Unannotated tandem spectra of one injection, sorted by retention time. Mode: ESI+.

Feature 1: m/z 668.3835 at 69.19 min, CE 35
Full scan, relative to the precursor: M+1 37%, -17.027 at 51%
ions = {278.900: 27, 287.131: 22, 288.178: 33, 327.227: 35, 367.345: 25, 438.316: 10, 448.420: 11, 457.396: 100, 471.264: 37, 488.946: 32, 507.308: 21, 509.425: 14, 513.013: 10, 536.150: 16, 566.082: 18, 567.002: 10, 610.338: 9, 626.882: 23, 632.102: 10, 632.837: 44, 633.574: 11, 650.590: 46}

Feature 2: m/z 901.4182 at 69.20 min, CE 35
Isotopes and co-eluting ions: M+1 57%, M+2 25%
ions = {600.460: 2, 617.441: 3, 618.408: 3, 619.246: 5, 650.376: 6, 651.387: 16, 705.453: 3, 721.491: 3, 722.389: 10, 739.543: 31, 740.401: 100, 743.441: 2, 781.352: 2, 830.224: 3, 848.292: 6, 866.355: 5, 884.245: 5}

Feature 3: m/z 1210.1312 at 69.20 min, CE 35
ions = {470.072: 37, 587.485: 36, 611.288: 22, 629.587: 28, 742.895: 25, 804.381: 43, 834.347: 17, 875.435: 54, 1011.155: 27, 1029.620: 34, 1036.536: 51, 1046.482: 70, 1054.150: 100, 1055.545: 29, 1154.184: 94, 1193.958: 22}

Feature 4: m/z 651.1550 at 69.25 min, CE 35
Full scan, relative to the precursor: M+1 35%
ions = {271.032: 100, 403.201: 2, 433.141: 5, 475.115: 3, 519.152: 63, 565.037: 5}

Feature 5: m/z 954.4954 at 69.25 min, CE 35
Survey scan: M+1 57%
ions = {671.442: 8, 703.385: 11, 774.375: 9, 792.342: 100, 816.572: 3, 834.344: 2, 900.397: 5, 918.428: 7, 936.320: 2}

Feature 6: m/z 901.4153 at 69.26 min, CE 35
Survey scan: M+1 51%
ions = {618.287: 4, 650.433: 11, 704.545: 2, 721.179: 9, 739.269: 100, 847.423: 2, 865.434: 3, 883.342: 2}

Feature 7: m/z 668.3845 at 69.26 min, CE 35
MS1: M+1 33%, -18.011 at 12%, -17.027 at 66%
ions = {286.866: 25, 313.293: 22, 327.069: 18, 337.036: 10, 351.417: 13, 381.181: 16, 463.191: 10, 471.147: 62, 477.093: 9, 492.507: 9, 522.273: 9, 534.495: 34, 544.824: 13, 577.723: 11, 591.872: 9, 607.370: 14, 609.973: 30, 624.810: 10, 633.387: 45, 650.194: 100, 650.957: 82, 651.659: 25}

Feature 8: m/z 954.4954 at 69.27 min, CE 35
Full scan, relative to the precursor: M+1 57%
ions = {670.962: 2, 672.294: 6, 686.401: 3, 703.492: 4, 704.429: 11, 774.462: 4, 775.447: 8, 792.560: 25, 793.414: 100, 817.545: 4, 883.370: 3, 901.450: 5, 919.445: 6}

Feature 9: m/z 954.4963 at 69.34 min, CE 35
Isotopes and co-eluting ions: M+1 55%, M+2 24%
ions = {671.437: 7, 703.316: 10, 774.359: 8, 792.294: 100, 816.591: 2, 834.251: 2, 900.400: 4, 918.403: 6, 936.280: 2}

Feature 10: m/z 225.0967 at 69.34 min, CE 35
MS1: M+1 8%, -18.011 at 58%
ions = {94.973: 3, 104.937: 7, 123.104: 2, 133.038: 3, 147.012: 7, 154.884: 4, 162.998: 3, 164.895: 9, 166.998: 3, 179.013: 8, 180.970: 17, 183.011: 14, 183.958: 23, 188.890: 15, 193.018: 2, 195.153: 41, 197.146: 9, 206.978: 100, 208.203: 13, 209.108: 33, 210.992: 2}

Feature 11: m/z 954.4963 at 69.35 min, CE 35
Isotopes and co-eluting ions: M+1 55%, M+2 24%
ions = {672.527: 6, 703.406: 4, 704.418: 12, 775.415: 10, 792.557: 22, 793.378: 100, 817.542: 3, 901.476: 4, 919.412: 7}

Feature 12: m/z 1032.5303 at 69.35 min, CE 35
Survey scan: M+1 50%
ions = {307.933: 9, 377.410: 3, 566.127: 4, 852.382: 4, 870.132: 12, 870.767: 3, 1014.174: 100, 1014.861: 4}

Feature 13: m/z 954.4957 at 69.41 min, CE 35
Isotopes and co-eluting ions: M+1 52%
ions = {671.390: 5, 703.420: 11, 774.389: 9, 792.351: 100, 816.445: 3, 900.377: 4, 918.421: 5, 936.347: 2}

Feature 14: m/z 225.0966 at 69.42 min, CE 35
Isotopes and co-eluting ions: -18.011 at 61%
ions = {105.028: 3, 122.908: 3, 137.007: 2, 143.100: 2, 146.869: 3, 163.181: 3, 165.157: 5, 169.034: 4, 179.128: 9, 181.003: 8, 182.957: 15, 183.852: 20, 189.156: 20, 193.061: 3, 195.130: 31, 196.951: 9, 207.006: 100, 208.056: 15, 208.995: 21}

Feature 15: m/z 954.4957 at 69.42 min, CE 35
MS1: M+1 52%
ions = {672.440: 8, 703.321: 5, 704.457: 10, 758.441: 3, 775.393: 10, 792.575: 31, 793.467: 100, 817.464: 4, 901.421: 6, 919.335: 8}

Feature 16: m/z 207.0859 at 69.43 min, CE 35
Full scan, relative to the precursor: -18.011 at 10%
ions = {68.985: 3, 83.013: 3, 84.986: 3, 89.052: 10, 98.993: 2, 100.961: 2, 110.883: 7, 122.895: 2, 129.010: 30, 133.068: 23, 145.093: 16, 146.920: 42, 148.988: 3, 151.001: 54, 161.057: 3, 164.981: 3, 176.120: 9, 177.057: 5, 179.085: 4, 188.980: 100, 190.991: 2, 191.996: 2}

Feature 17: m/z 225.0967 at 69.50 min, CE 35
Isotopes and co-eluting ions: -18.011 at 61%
ions = {99.127: 3, 100.136: 3, 104.906: 7, 122.921: 5, 132.985: 2, 147.011: 5, 152.979: 3, 165.011: 11, 166.937: 4, 168.856: 5, 179.062: 8, 181.018: 9, 183.140: 11, 183.931: 21, 189.143: 20, 192.984: 3, 195.069: 17, 197.165: 4, 206.964: 100, 208.134: 23, 209.066: 27, 210.999: 3}

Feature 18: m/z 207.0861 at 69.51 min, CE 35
ions = {68.888: 7, 82.984: 3, 88.969: 12, 98.964: 3, 110.946: 8, 128.864: 29, 133.064: 22, 145.069: 15, 146.987: 25, 149.141: 2, 150.977: 48, 161.043: 3, 162.980: 2, 164.881: 3, 176.010: 7, 177.055: 5, 179.139: 5, 189.049: 100}

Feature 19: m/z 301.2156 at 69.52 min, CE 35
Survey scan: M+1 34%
ions = {119.098: 2, 122.993: 3, 133.070: 6, 151.088: 20, 173.111: 9, 175.066: 100, 185.118: 2, 255.234: 2, 265.283: 7, 283.147: 15, 286.084: 37, 287.164: 5}

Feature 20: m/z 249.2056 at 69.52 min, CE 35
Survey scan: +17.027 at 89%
ions = {100.993: 5, 114.880: 28, 116.918: 12, 135.041: 2, 172.984: 100, 174.944: 9, 189.093: 3, 193.165: 2, 203.090: 3, 221.074: 3, 231.091: 32}

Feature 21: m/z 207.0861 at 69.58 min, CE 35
ions = {68.970: 6, 82.952: 3, 88.870: 10, 98.909: 2, 110.996: 9, 128.987: 27, 133.057: 20, 144.965: 17, 146.954: 22, 149.028: 3, 151.076: 46, 161.031: 2, 165.069: 3, 176.024: 6, 177.007: 4, 179.087: 5, 188.986: 100}

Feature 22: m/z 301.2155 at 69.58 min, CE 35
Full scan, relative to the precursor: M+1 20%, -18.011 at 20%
ions = {118.966: 3, 123.039: 5, 133.111: 6, 151.078: 20, 173.087: 7, 175.172: 100, 209.073: 2, 255.255: 3, 265.232: 6, 269.190: 2, 283.052: 16, 286.042: 40, 287.068: 4}

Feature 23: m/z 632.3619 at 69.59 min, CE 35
ions = {325.125: 3, 385.156: 2, 417.348: 22, 435.391: 100, 561.442: 4, 578.815: 17, 579.422: 90, 596.544: 4, 599.585: 3, 613.917: 2, 614.522: 3}

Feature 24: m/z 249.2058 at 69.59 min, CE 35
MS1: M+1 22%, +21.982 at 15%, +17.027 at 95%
ions = {100.904: 6, 114.993: 28, 116.905: 11, 172.954: 100, 174.790: 8, 189.088: 4, 190.985: 4, 203.230: 2, 207.088: 3, 221.268: 2, 231.057: 28, 232.183: 3}

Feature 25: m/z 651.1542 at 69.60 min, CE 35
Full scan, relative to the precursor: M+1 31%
ions = {271.058: 90, 272.169: 100, 368.260: 2, 403.057: 4, 404.162: 7, 433.233: 9, 434.220: 10, 475.254: 3, 476.195: 6, 502.362: 3, 519.110: 30, 520.146: 99, 533.503: 3, 547.161: 2, 565.274: 5, 566.114: 11, 633.661: 5}

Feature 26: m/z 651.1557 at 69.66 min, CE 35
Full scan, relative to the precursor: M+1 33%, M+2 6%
ions = {271.036: 100, 402.981: 2, 433.092: 4, 475.084: 3, 519.106: 61, 565.079: 4}

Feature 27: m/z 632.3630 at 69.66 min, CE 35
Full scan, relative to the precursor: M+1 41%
ions = {417.319: 15, 435.250: 88, 561.222: 3, 579.271: 100, 582.218: 3, 597.306: 3, 614.209: 5}

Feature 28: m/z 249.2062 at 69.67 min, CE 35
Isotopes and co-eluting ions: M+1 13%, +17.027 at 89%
ions = {100.917: 8, 116.887: 15, 172.925: 100, 175.036: 8, 189.078: 3, 191.105: 3, 193.098: 3, 203.077: 3, 207.158: 5, 221.194: 3, 230.993: 39}

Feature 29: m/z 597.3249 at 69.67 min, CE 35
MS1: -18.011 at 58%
ions = {297.263: 13, 303.054: 19, 337.125: 19, 367.054: 20, 391.381: 17, 407.285: 17, 425.115: 23, 433.016: 45, 435.096: 31, 443.979: 14, 459.335: 15, 462.417: 18, 465.185: 39, 483.159: 14, 484.077: 31, 516.756: 27, 539.201: 24, 543.092: 27, 553.139: 100, 565.291: 16, 579.155: 73, 579.948: 39}

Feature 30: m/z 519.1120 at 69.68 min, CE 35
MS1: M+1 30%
ions = {271.115: 100, 433.014: 23, 475.234: 5, 501.218: 3}

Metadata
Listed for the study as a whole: Petroselinum crispum, blank sample
MS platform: LTQ-FT (Thermo Fisher Scientific)
This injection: treatment: greenhouse grown; organism: Petroselinum crispum; cultivar: Paramount; tissue: shoot
Title: LC-MS analysis of parsley
